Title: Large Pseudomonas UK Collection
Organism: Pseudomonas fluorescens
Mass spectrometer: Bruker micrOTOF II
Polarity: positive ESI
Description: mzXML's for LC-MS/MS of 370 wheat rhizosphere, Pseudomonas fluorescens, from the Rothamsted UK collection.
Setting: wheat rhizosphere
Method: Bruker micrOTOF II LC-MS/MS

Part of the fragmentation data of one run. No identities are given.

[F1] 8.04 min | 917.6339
strong (>30%): 333.1037 351.1141 745.4963 805.5191 857.6263 858.6292 914.6824 915.6824
medium (5-30%): 243.1020 259.1016 261.1149 287.0949 305.1081 306.1141 307.1221 323.1164 334.1056 633.3739 689.4339 690.4262 746.5001 747.5126 801.5623 802.5573 803.5561 806.5221 859.6327 913.6859

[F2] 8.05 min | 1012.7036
strong (>30%): 388.1858 406.1901 446.1831 840.5781 952.6978 953.7048 954.7150
medium (5-30%): 332.1869 400.1845 418.1837 477.3218 841.5825 903.6096 955.7145 957.6768

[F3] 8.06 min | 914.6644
strong (>30%): 305.1079 333.1031 351.1130 745.4972 805.5167 857.6253 912.6680
medium (5-30%): 243.1058 259.0979 261.1189 269.0864 287.0969 289.1148 315.0949 352.1158 445.2610 633.3691 690.4243 693.3868 746.5009 747.5101 801.5532 802.5596 803.5635 806.5251 858.6226 859.6299 861.5867

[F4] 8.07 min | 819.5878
strong (>30%): 707.4825 816.0887 817.5906
medium (5-30%): 593.3370 595.3558 705.4690 706.4736 708.4814 815.0840 815.5963 816.5994

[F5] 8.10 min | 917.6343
strong (>30%): 917.6410
medium (5-30%): 333.1023 351.1095 745.4906 857.6178 858.6172 914.6750 915.6736
weak (<5%): 259.0992 261.1156 287.0953 293.1088 305.1043 307.1169 315.0901 323.1149 352.1180 445.2625 501.3207 633.3687 634.3734 746.4931 747.5004 801.5538 802.5635 805.5108 806.5155 859.6208

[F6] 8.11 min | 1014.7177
strong (>30%): 1012.7115 1014.7277
medium (5-30%): 321.1389 331.1187 349.1319 360.1840 388.1733 406.1910 840.5568 841.5684 845.5419 952.6923 953.6985 954.7062 955.7102 957.6757 958.6808
weak (<5%): 303.1270 350.1350 367.1371 400.1803 428.1678 842.5837 894.6744 900.5834 901.5876 902.5874 1011.6933

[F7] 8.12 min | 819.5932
strong (>30%): 819.5981
medium (5-30%): 707.4738 815.5780 816.0730 817.5908
weak (<5%): 595.3419 705.4680 708.4797 815.0730 816.5963

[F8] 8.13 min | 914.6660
strong (>30%): 305.1039 333.1007 351.1096 745.4934 857.6179 858.6203 912.6539 914.6753
medium (5-30%): 241.0898 259.0993 261.1169 287.0965 289.1126 291.0954 311.1178 315.0880 391.2827 445.2584 501.3196 633.3666 693.3769 746.4889 800.5306 801.5468 802.5435 803.5524 805.5123 911.6079

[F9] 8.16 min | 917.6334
strong (>30%): 917.6369
medium (5-30%): 305.1042 333.1013 351.1093 745.4880 857.6130 858.6172 914.6706 915.6735
weak (<5%): 259.0975 261.1180 269.0818 287.0926 293.1137 311.1178 315.0882 334.0997 352.1122 391.2816 445.2558 633.3679 746.4922 747.4975 801.5452 802.5553 805.5110 806.5137 859.6271

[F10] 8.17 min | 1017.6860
strong (>30%): 1014.7234 1015.7291 1017.6894
medium (5-30%): 285.1150 303.1250 321.1369 331.1205 349.1291 350.1348 367.1407 388.1788 406.1866 785.5179 954.7012 957.6722 958.6763 1013.7208
weak (<5%): 257.1156 287.1256 313.1092 342.1686 389.1766 842.5756 845.5302 894.6691 897.6439 955.7048 1012.7032

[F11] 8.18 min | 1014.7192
strong (>30%): 1012.7092 1014.7256
medium (5-30%): 303.1250 321.1279 331.1200 342.1739 349.1309 367.1425 388.1810 406.1854 840.5575 842.5787 845.5466 897.6418 952.6923 954.7009 955.7050 957.6671
weak (<5%): 257.1148 285.1147 313.1097 350.1388 446.1910 785.5118 843.5853 903.6214 958.6722 1011.6959

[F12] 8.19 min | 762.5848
strong (>30%): 762.5889
medium (5-30%): 280.1610 336.2204 382.2288 392.2778 448.3500 492.3388 494.3492 495.3480 604.4568 606.4741 607.4755 650.4634 760.5367 761.0428
weak (<5%): 651.4689

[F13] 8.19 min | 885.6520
strong (>30%): 885.6556
medium (5-30%): 643.4745 661.4114 773.5261 883.6066

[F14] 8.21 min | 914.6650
strong (>30%): 293.1735 305.1021 333.1016 351.1096 745.4907 857.6164 911.6688 912.6689 914.6757
medium (5-30%): 241.0861 259.0987 271.0964 287.0925 309.1084 315.0905 323.1083 352.1058 361.1684 391.2856 392.2914 407.1723 445.2553 633.3682 689.4197 746.4955 805.5131 858.6180 859.6171

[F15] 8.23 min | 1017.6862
strong (>30%): 349.1307 1014.7307 1015.7338 1017.6956
medium (5-30%): 285.1118 303.1245 321.1373 331.1217 342.1727 350.1371 367.1388 842.5835 954.7058 955.7111 957.6757 958.6812 1013.7200
weak (<5%): 313.1102 314.1764 360.1862 388.1759 406.1909 785.5193 843.5899 845.5511 894.7037 897.6528 1012.6985

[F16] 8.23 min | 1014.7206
strong (>30%): 349.1313 1012.7122 1014.7294
medium (5-30%): 285.1153 303.1270 313.1134 321.1398 331.1227 342.1762 350.1367 367.1440 388.1831 406.1925 845.5469 954.7106 955.7165 957.6797
weak (<5%): 370.1685 404.1751 670.4330 673.4100 842.5848 843.5906 897.6425 902.5995 956.7021 958.6844 1011.7049

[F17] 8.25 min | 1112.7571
strong (>30%): 1112.7657
medium (5-30%): 352.1958 380.1837 398.1999 416.2081 426.1912 444.2045 940.6232 992.7154 1052.7445 1053.7607
weak (<5%): 993.7233

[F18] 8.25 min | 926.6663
strong (>30%): 926.6761
medium (5-30%): 644.4253 702.4144 756.5349 814.5551 815.5576 816.5601 817.5654 868.6769 923.1238 923.6372 924.6457
weak (<5%): 334.1536

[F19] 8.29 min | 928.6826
strong (>30%): 926.6832 928.6948
medium (5-30%): 323.1174 756.5447 814.5513 815.5546 816.5652 817.5668 868.6724 869.6760
weak (<5%): 290.1776 316.1605 362.1665 644.4311 684.4081 702.4195 703.4327 757.5452 818.5868 866.6683 871.6312 924.6259

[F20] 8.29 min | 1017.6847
strong (>30%): 349.1340 1014.7295 1015.7361 1017.6983
medium (5-30%): 275.1287 285.1189 303.1239 314.1680 321.1356 331.1220 350.1364 360.1882 367.1423 388.1842 406.1886 842.5815 845.5645 846.5435 954.7085 955.7007 957.6760 958.7029 1013.7213
weak (<5%): 313.1112 407.1862 782.5641 843.5850 956.6946

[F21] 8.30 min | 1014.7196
strong (>30%): 349.1306 1012.7165 1014.7335
medium (5-30%): 303.1251 321.1421 331.1190 342.1695 367.1445 388.1805 406.1902 840.5737 952.6962 954.7114 955.7234 1010.7466 1011.7303
weak (<5%): 350.1371 354.1734 670.4397 782.5680 843.5894 953.6934 956.7166

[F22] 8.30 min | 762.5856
strong (>30%): 762.5963
medium (5-30%): 260.1378 262.1447 306.1367 382.2263 492.3316 494.3513 495.3524 650.4651 651.4728 759.5760 760.5345 761.0499
weak (<5%): 418.2647 606.4720

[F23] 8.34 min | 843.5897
strong (>30%): 843.6003
medium (5-30%): 839.5730 840.5693

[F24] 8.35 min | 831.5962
strong (>30%): 831.6019
medium (5-30%): 607.3492 719.4761 720.4780
weak (<5%): 267.0909 391.2830 477.2137 495.2222 533.2720 551.2964 589.3395 590.3361 608.3527 609.3624 663.4146 664.4230 721.4802 775.5324 776.5473

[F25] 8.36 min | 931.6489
strong (>30%): 323.1136 928.6893 929.6963 931.6539
medium (5-30%): 259.0969 277.1056 305.1061 324.1182 362.1600 644.4219 756.5402 757.5505 759.5040 760.5140 816.5668 819.5342 868.6755 869.6804 871.6355 872.6370 926.6718 927.6768
weak (<5%): 316.1600 501.3268 647.3860 699.4974 815.5521 873.6457

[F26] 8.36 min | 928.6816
strong (>30%): 926.6765 928.6870
medium (5-30%): 259.0999 287.0968 305.1094 323.1174 360.1460 362.1604 756.5434 759.5071 814.5525 868.6695 871.6330 872.6346 925.6978
weak (<5%): 274.1498 277.1086 324.1205 380.1716 391.2787 501.3276 644.4160 757.5438 815.5528 816.5630 819.5325 866.6521 869.6697

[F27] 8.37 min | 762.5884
strong (>30%): 762.5912
medium (5-30%): 262.1480 306.1414 336.2222 362.2016 380.2156 426.2120 492.3414 494.3503 538.3434 606.4756 650.4659 759.5578 760.5386
weak (<5%): 288.1297 382.2274 438.2874 520.3252 651.4810 761.0236

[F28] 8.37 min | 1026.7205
strong (>30%): 1026.7266
medium (5-30%): 354.1698 372.1827 400.1800 418.1900 854.5771 906.6813 914.6043 966.7153 967.7171 1024.7500
weak (<5%): 308.1677 326.1800 336.1595 344.1953 351.1089 382.1699 390.1956 419.1933 855.5912 917.6295 968.7241 969.7326

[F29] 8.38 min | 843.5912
strong (>30%): 843.5967
weak (<5%): 737.5731 840.5977 841.5814

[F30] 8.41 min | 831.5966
strong (>30%): 831.5988
medium (5-30%): 607.3478 719.4724 720.4771
weak (<5%): 221.0781 267.0883 285.0984 391.2835 477.2070 495.2276 533.2707 589.3377 590.3384 608.3556 609.3525 615.4990 645.4045 661.4635 663.4099 664.4185 721.4807 773.5938 774.6039 775.5398 776.5383

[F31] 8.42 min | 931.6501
strong (>30%): 928.6853 929.6900 931.6520
medium (5-30%): 259.0973 277.1081 305.1030 323.1156 362.1651 756.5402 759.5036 868.6700 871.6311 872.6288 927.6784
weak (<5%): 287.0916 316.1582 324.1169 363.1615 501.3193 644.4146 647.3865 757.5411 760.5123 811.5999 816.5536 819.5303 869.6689 870.6689

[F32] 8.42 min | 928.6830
strong (>30%): 926.6808 928.6868
medium (5-30%): 259.0977 277.1096 305.1042 323.1154 362.1642 756.5413 759.5144 819.5351 868.6689 869.6716 871.6269 925.6956
weak (<5%): 287.0898 288.1617 316.1587 501.3209 647.3788 699.4843 757.5452 760.5179 814.5438 816.5601 817.5701 870.6783 872.6376 924.6483

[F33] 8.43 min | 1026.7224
strong (>30%): 1026.7256
medium (5-30%): 326.1764 354.1714 372.1826 400.1771 418.1855 854.5794 966.7044 967.7087
weak (<5%): 308.1659 336.1582 344.1912 351.1054 355.1761 373.1856 382.1692 390.1878 401.1799 419.1917 742.4403 743.4537 831.5995 906.6746 907.6918 914.5920 915.6010 968.7185 969.7327

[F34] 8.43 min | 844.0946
strong (>30%): 843.5970 844.0973
weak (<5%): 843.0700

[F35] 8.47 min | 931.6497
strong (>30%): 931.6442
medium (5-30%): 259.0932 277.1061 305.1016 306.1072 323.1114 759.4999 871.6241 872.6241 928.6806 929.6844
weak (<5%): 287.0901 295.1167 324.1177 362.1618 501.3153 587.3510 647.3727 699.4726 756.5368 757.5384 760.4963 811.5963 819.5203 868.6604 869.6633 873.6307 927.6715

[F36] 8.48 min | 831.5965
strong (>30%): 831.5915
medium (5-30%): 607.3431 719.4668 720.4733
weak (<5%): 265.9589 267.0851 477.2053 495.2178 589.3333 590.3315 608.3485 645.3976 661.4531 721.4781 775.5275 776.5319

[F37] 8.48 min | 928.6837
strong (>30%): 305.1013 323.1125 926.6727 928.6786
medium (5-30%): 241.0855 259.0964 277.1064 287.0903 324.1135 362.1595 644.4126 699.4759 756.5308 759.4969 811.6038 816.5565 868.6582 869.6583 871.6204 872.6310 925.6829
weak (<5%): 261.1131 334.1622 501.3170 587.3503 647.3690 760.5023 819.5125

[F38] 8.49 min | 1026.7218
strong (>30%): 1026.7168
medium (5-30%): 326.1703 354.1692 372.1882 382.1583 400.1780 418.1851 419.1836 854.5718 855.5729 914.5928 966.6883 967.6974
weak (<5%): 338.1719 344.1947 345.1771 351.1127 390.1912 794.5577 906.6772 968.6960 969.7327

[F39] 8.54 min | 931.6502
strong (>30%): 931.6456
medium (5-30%): 259.0932 277.1056 287.0900 305.1029 323.1118 759.4989 871.6212 872.6219 928.6791 929.6849
weak (<5%): 261.1146 306.1053 324.1165 362.1588 501.3166 587.3552 647.3755 699.4778 756.5381 760.5002 811.6025 816.5555 819.5145 868.6588 869.6641 873.6356 927.6703

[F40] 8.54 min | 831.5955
strong (>30%): 831.5921
medium (5-30%): 607.3434 719.4656 720.4694
weak (<5%): 221.0781 265.0727 267.0884 335.2156 391.2779 477.2091 533.2689 547.3228 549.3438 589.3331 590.3484 608.3456 615.4981 645.3903 721.4764

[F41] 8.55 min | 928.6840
strong (>30%): 323.1108 928.6797
medium (5-30%): 259.0950 277.1047 287.0909 288.1572 305.1009 324.1177 362.1618 699.4722 756.5303 759.5012 811.6010 816.5599 819.5229 868.6591 869.6609 871.6244 872.6260 925.6867 926.6637
weak (<5%): 261.1118 295.1190 587.3505 647.3704 700.4761 760.4986 817.5629

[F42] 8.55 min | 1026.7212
strong (>30%): 1026.7159
medium (5-30%): 326.1744 354.1736 372.1776 400.1776 418.1858 419.1850 854.5754 966.6949 967.7026
weak (<5%): 280.1585 308.1689 336.1545 344.1776 351.1036 373.1792 382.1657 401.1804 771.4919 794.5505 855.5709 906.6718 907.6730 914.5928 916.6039 968.6916 969.7267

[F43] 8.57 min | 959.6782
strong (>30%): 959.6716
medium (5-30%): 847.5495 848.5521

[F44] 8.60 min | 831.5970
strong (>30%): 831.5993
medium (5-30%): 607.3469 719.4722 720.4755
weak (<5%): 221.0788 249.0802 267.0854 335.2260 477.2107 495.2228 533.2690 534.2812 547.3226 549.3307 589.3392 590.3406 608.3584 615.5022 645.3995 663.4022 721.4851 775.5359

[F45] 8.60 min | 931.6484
strong (>30%): 928.6857 929.6918 931.6532
medium (5-30%): 259.0981 261.1145 277.1062 287.0913 305.1060 323.1130 324.1182 362.1617 759.5017 869.6670 871.6304 872.6354 927.6725
weak (<5%): 278.1190 306.1065 587.3539 647.3765 699.4837 756.5409 760.5076 811.6014 816.5756 817.5624 819.5250 868.6633

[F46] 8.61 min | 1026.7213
strong (>30%): 1026.7245
medium (5-30%): 351.1106 354.1721 372.1813 382.1669 400.1746 418.1883 854.5809 966.7079 967.7128
weak (<5%): 308.1667 326.1752 333.0976 344.1874 390.1858 419.1916 501.3181 794.5602 906.6796 907.6833 968.7201 969.7346

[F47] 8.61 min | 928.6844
strong (>30%): 926.6727 928.6878
medium (5-30%): 259.0985 277.1118 305.1004 323.1147 362.1596 400.2495 756.5403 759.5130 816.5629 868.6683 869.6697 871.6252 924.7012 925.6938
weak (<5%): 261.1123 287.0934 295.1202 324.1210 487.3549 501.3182 575.4313 647.3956 699.4920 755.5209 817.5637 872.6293

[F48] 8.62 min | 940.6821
strong (>30%): 940.6872
medium (5-30%): 302.1729 328.1582 374.1629 392.1722 656.4113 768.5439 828.5569 831.5948 833.6024 880.6638 881.6655
weak (<5%): 284.1660 304.9725 329.1636 346.1676 375.1584 657.4176 769.5466 829.5732 832.5993 936.6320 937.6353

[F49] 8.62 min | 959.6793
strong (>30%): 959.6812
medium (5-30%): 735.4197 847.5573 848.5602
weak (<5%): 717.4304

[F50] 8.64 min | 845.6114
strong (>30%): 842.6492 843.6485 845.6140
medium (5-30%): 279.0891 561.3401 621.3627 673.4678 730.5236 733.4883
weak (<5%): 280.0981 449.2152 491.2276 509.2330 562.3474 603.3559 618.3965 619.4055 622.3635 674.4730 731.5283 732.5280 734.4955 735.4810 785.5969 841.6350 844.0956

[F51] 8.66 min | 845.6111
strong (>30%): 842.6533 843.6536 845.6177
medium (5-30%): 279.0903 618.3991 621.3672 673.4721 730.5271 731.5324 733.4901 734.4933 785.5994
weak (<5%): 235.0975 418.3044 449.2183 491.2413 506.2709 509.2456 561.3479 562.3535 600.3880 619.4006 622.3735 735.5066 786.6128 841.6456 844.0939
